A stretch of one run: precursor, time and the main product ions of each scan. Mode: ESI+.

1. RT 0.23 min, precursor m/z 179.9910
# M/Z;Abundance
70.0656;0.02
84.0446;0.03
84.0810;0.12
129.1022;0.03
130.0859;0.02
137.0688;0.05
138.9641;0.04
156.9749;0.66
157.9757;0.03
161.9799;0.02
162.0640;0.04
170.9902;0.04
174.9855;0.47
179.9909;1.00

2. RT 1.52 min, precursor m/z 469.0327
# M/Z;Abundance
146.0604;0.21
162.0548;0.35
208.0056;0.18
217.9905;0.18
219.9694;0.14
221.9854;0.13
233.9840;0.27
236.0004;0.39
237.9800;0.35
247.9645;0.12
251.9955;0.18
254.0117;0.17
265.9749;0.14
351.0423;0.31
353.0585;0.43
377.0219;0.26
378.0310;0.14
379.0374;0.68
380.0440;0.06
381.0534;0.30
395.0311;0.21
397.0491;0.87
398.0531;0.07
399.0658;0.49
423.0280;1.00
425.0410;0.26
451.0253;0.14
469.0337;0.94

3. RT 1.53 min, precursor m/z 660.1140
# M/Z;Abundance
162.0558;0.05
238.0387;0.15
246.0068;0.05
256.0495;0.03
263.9900;0.04
264.0181;0.93
282.0285;1.00
282.0588;0.04
283.0308;0.05
453.0606;0.95
454.0624;0.09
471.0699;0.04

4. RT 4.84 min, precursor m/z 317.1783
# M/Z;Abundance
56.9652;0.18
68.0584;0.02
140.8422;0.02
143.0019;0.03
180.1030;0.03
277.1157;0.03
317.1786;1.00

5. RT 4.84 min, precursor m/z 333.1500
# M/Z;Abundance
72.9375;0.04
90.9478;0.07
91.0547;0.03
93.0696;0.04
140.9994;0.03
152.9999;0.03
164.9991;0.03
183.9809;0.04
185.8297;0.03
189.0366;0.04
201.0362;0.06
203.0531;0.06
214.0417;0.04
215.0527;0.05
227.0526;0.04
227.9814;0.03
229.0678;0.04
241.0668;0.03
275.0723;0.04
281.0986;0.26
283.1132;0.26
285.1299;0.14
329.1210;0.17
331.1357;0.86
333.1510;1.00

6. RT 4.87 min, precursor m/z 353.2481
# M/Z;Abundance
81.0703;0.09
93.0700;0.08
95.0858;0.10
105.0702;0.04
107.0860;0.08
119.0859;0.05
121.1014;0.04
125.0961;0.03
131.0859;0.04
133.1016;0.04
135.1176;0.04
143.0863;0.04
145.1014;0.11
147.1169;0.09
157.1018;0.13
159.1170;0.16
161.1331;0.04
171.1173;0.08
173.1333;0.04
177.1277;0.03
197.1332;0.07
211.1483;0.09
223.1486;0.04
225.1642;0.05
317.2270;0.08
335.2380;0.35
336.2394;0.03
353.2428;1.00

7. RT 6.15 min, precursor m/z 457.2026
# M/Z;Abundance
136.9313;0.16
154.9420;0.40
172.9527;1.00
190.9628;0.25
210.9693;0.16
228.9794;0.12
315.2806;0.07
316.2828;0.04
439.1945;0.44
457.2034;0.90

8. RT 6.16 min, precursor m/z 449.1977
# M/Z;Abundance
136.9315;0.17
154.9418;0.40
167.0581;0.03
172.9526;0.96
190.9629;0.22
192.9579;0.03
210.9685;0.43
228.9789;0.46
246.9906;0.14
393.1728;0.11
431.1865;0.06
449.1984;1.00

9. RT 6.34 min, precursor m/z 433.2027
# M/Z;Abundance
136.9314;0.12
154.9419;0.42
172.9526;0.97
190.9632;0.33
192.9569;0.06
210.9684;0.19
212.9839;0.04
228.9794;0.07
415.1923;0.13
433.2035;1.00

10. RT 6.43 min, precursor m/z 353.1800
# M/Z;Abundance
81.0701;0.02
90.9479;0.03
237.0569;0.04
251.0725;0.04
255.0685;0.03
256.0049;0.02
310.7543;0.02
311.1889;0.02
331.1353;0.09
333.1512;0.33
335.1669;0.68
336.1702;0.08
351.1617;0.03
353.1780;1.00

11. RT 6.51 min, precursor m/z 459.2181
# M/Z;Abundance
136.9312;0.14
154.9418;0.43
172.9525;1.00
190.9630;0.27
192.9571;0.05
210.9684;0.13
212.9836;0.05
228.9800;0.08
417.2389;0.05
441.2080;0.39
459.2186;0.99

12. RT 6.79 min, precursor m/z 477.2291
# M/Z;Abundance
136.9314;0.18
136.9997;0.05
154.9419;0.43
155.0107;0.06
172.9525;0.96
190.9632;0.25
192.9573;0.06
210.9683;0.46
228.9789;0.49
246.9887;0.10
341.2366;0.07
421.2035;0.08
459.2185;0.14
477.2297;1.00

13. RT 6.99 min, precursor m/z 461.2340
# M/Z;Abundance
136.9310;0.11
154.9418;0.49
172.9525;0.92
190.9629;0.24
192.9570;0.03
198.9675;0.03
210.9685;0.14
211.9751;0.03
228.9787;0.09
443.2227;0.22
461.2341;1.00

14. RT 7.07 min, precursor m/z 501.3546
# M/Z;Abundance
86.0967;0.03
111.1274;0.03
111.9657;0.03
137.0007;0.03
168.8589;0.03
172.9525;0.12
441.0998;0.03
447.1287;0.03
461.2372;0.06
501.3560;1.00

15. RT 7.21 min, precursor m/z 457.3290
# M/Z;Abundance
64.0394;0.04
115.0374;0.06
258.8589;0.07
276.1671;0.07
304.7988;0.05
321.2786;0.35
322.2786;0.09
333.1343;0.06
457.3285;1.00

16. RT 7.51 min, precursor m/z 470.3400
# M/Z;Abundance
186.9686;0.02
321.2767;0.60
322.2808;0.03
470.3380;1.00

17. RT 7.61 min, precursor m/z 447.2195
# M/Z;Abundance
50.0605;0.05
98.9845;0.18
101.0178;0.07
111.9327;0.08
155.0106;0.72
168.9576;0.15
183.0422;0.85
184.0740;0.70
186.9683;1.00
204.9790;0.42
239.8286;0.08
447.2220;0.33

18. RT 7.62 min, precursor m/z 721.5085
# M/Z;Abundance
86.0966;0.10
184.0736;1.00
185.0765;0.04
721.5052;0.11

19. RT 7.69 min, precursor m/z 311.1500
# M/Z;Abundance
116.9848;0.08
131.0003;0.33
140.9846;0.09
143.0003;0.20
145.0161;0.08
153.0214;0.13
155.0009;0.04
157.0163;0.16
167.0368;0.17
169.0159;0.04
170.9958;0.16
171.0320;0.04
174.9905;0.53
181.0524;0.15
185.0112;0.53
189.0059;1.00
195.0673;0.15
199.0269;0.24
203.0215;0.43
207.0683;0.04
209.0835;0.09
213.0419;0.08
217.0376;0.08
267.0885;0.03
309.1365;0.12

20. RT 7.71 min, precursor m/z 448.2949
# M/Z;Abundance
98.9845;0.24
127.0143;0.08
155.0107;0.76
168.9575;0.09
183.0420;0.60
184.0732;0.14
186.9683;0.70
195.0645;0.09
195.9397;0.07
204.9790;0.33
240.8500;0.06
287.3596;0.07
299.2344;0.55
394.0420;0.07
448.2939;1.00

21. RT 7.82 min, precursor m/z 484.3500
# M/Z;Abundance
87.0162;0.05
160.0754;0.06
221.0600;0.05
290.1979;0.06
321.2768;0.46
372.3128;0.07
484.3522;1.00

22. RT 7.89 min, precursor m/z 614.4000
# M/Z;Abundance
55.9350;0.11
72.9375;0.04
90.9481;0.13
165.9713;0.04
183.9821;0.04
237.0592;0.03
255.0670;0.04
256.0769;0.04
275.0730;0.14
277.0893;0.13
278.0959;0.13
291.1070;0.04
295.0989;0.11
332.1438;0.13
334.1592;1.00
335.1649;0.13

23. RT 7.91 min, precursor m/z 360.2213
# M/Z;Abundance
56.9653;0.05
91.0541;0.04
223.0255;0.03
229.0367;0.03
319.1947;0.95
320.1989;0.11
337.2051;1.00
338.2100;0.07

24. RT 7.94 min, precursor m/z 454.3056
# M/Z;Abundance
62.9822;0.07
124.9375;0.04
156.9639;0.17
158.0344;0.06
230.9745;0.04
244.1236;0.04
316.2767;0.05
319.2616;0.16
391.7845;0.04
421.2103;0.18
447.8365;0.04
454.3051;1.00

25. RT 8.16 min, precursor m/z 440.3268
# M/Z;Abundance
59.9930;0.03
158.0341;0.17
305.2815;0.07
440.3270;1.00

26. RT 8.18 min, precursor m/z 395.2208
# M/Z;Abundance
116.9721;0.33
116.9846;0.27
131.0004;0.22
143.0004;0.17
145.0158;0.23
157.0162;0.13
158.9954;0.39
167.0365;0.12
170.9955;0.19
173.0110;0.64
174.9902;0.81
177.0059;0.46
181.0521;0.21
185.0108;0.22
185.0470;0.11
187.0262;0.21
189.0059;0.88
191.0214;0.20
195.0683;0.17
199.0267;0.17
203.0217;0.22
209.0841;0.18
217.0368;0.05
313.1677;0.30
331.1781;1.00
332.1818;0.06
349.1889;0.45
367.1979;0.06

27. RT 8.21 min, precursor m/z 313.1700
# M/Z;Abundance
57.0702;0.06
116.9847;0.48
131.0006;0.46
134.9950;0.07
140.9843;0.08
143.0001;0.34
145.0161;0.34
155.0359;0.05
157.0161;0.27
158.9956;0.21
159.0316;0.06
162.9904;0.06
167.0371;0.06
170.9956;0.10
171.0325;0.05
173.0111;0.44
174.9904;0.89
177.0061;0.32
181.0524;0.08
185.0112;0.25
185.0469;0.06
187.0269;0.05
189.0060;1.00
191.0222;0.18
199.0261;0.08
203.0206;0.09
218.8705;0.06
308.8993;0.25

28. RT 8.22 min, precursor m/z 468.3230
# M/Z;Abundance
61.9569;0.04
119.9387;0.05
172.0494;0.09
184.0739;0.26
293.0071;0.06
319.2628;0.09
468.3214;1.00

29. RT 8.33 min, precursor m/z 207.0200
# M/Z;Abundance
115.9643;1.00
116.9722;0.06
133.9749;0.33
148.0873;0.04
156.9911;0.04
165.1135;0.07
165.9914;0.06
166.0981;0.05
184.0019;0.10

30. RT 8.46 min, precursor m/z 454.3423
# M/Z;Abundance
66.9320;0.01
69.0892;0.01
172.0500;0.18
305.2816;0.11
454.3422;1.00

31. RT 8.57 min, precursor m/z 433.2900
# M/Z;Abundance
188.1075;0.28
202.1230;0.06
203.1180;0.24
214.1230;0.08
216.1400;0.75
217.1432;0.03
231.1498;0.48
258.1858;0.09
349.1924;0.06
375.2081;0.22
377.2238;0.21
377.2668;0.02
416.2606;0.08
433.2854;1.00

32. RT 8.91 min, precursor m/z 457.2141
# M/Z;Abundance
191.0081;0.05
209.1448;0.04
219.0906;0.04
246.1028;1.00
247.1088;0.08
260.2978;0.04
457.2128;0.15

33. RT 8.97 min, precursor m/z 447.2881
# M/Z;Abundance
86.0967;0.13
99.0733;0.06
160.1855;0.07
184.0735;1.00
187.0367;0.79
248.7346;0.06
447.2890;0.12

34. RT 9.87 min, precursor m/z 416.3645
# M/Z;Abundance
150.0677;0.28
151.0756;1.00
177.0917;0.05
191.1074;0.26
416.3645;0.41

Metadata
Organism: Mus musculus
Mass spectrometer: Q Exactive
Study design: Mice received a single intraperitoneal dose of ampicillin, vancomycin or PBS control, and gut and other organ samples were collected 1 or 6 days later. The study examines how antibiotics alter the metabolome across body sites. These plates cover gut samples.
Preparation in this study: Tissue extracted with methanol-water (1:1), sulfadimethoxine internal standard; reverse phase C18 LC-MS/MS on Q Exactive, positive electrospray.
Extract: methanol-water (1:1)
Method: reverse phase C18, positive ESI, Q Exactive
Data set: ABX 3D Mouse Plates 1-16
Tags: 3DMouse
Accession: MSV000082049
